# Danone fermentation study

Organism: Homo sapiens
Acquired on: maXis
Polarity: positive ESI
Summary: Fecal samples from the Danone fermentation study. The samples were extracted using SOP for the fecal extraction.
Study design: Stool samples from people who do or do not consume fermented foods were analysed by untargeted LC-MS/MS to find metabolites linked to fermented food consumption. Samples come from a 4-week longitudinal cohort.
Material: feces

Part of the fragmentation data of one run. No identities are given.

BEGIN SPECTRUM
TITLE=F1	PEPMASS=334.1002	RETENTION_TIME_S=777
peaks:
105.033 ... 6
149.060 ... 100
150.063 ... 16
255.082 ... 3
END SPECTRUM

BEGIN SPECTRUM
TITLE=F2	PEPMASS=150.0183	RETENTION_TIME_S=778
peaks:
105.033 ... 100
106.002 ... 5
106.036 ... 20
121.032 ... 5
121.966 ... 5
124.034 ... 7
131.920 ... 5
132.001 ... 13
150.016 ... 10
END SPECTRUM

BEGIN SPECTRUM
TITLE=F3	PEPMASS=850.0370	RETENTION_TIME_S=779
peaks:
101.058 ... 3
165.942 ... 3
177.982 ... 3
229.929 ... 5
245.945 ... 4
253.982 ... 4
267.985 ... 3
271.924 ... 4
284.032 ... 3
287.944 ... 4
317.942 ... 3
319.931 ... 4
322.932 ... 4
337.100 ... 3
361.929 ... 4
370.238 ... 4
406.213 ... 5
449.962 ... 4
479.068 ... 4
480.185 ... 3
491.010 ... 3
612.319 ... 3
634.027 ... 3
642.760 ... 4
675.928 ... 3
675.976 ... 13
676.973 ... 5
695.031 ... 3
716.473 ... 4
724.592 ... 4
726.250 ... 4
751.989 ... 4
791.842 ... 3
807.996 ... 100
808.765 ... 4
809.003 ... 26
END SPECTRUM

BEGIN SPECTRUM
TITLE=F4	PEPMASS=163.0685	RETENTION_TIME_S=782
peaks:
105.034 ... 100
106.036 ... 6
126.043 ... 12
139.983 ... 7
140.988 ... 6
144.039 ... 9
152.964 ... 7
159.964 ... 12
END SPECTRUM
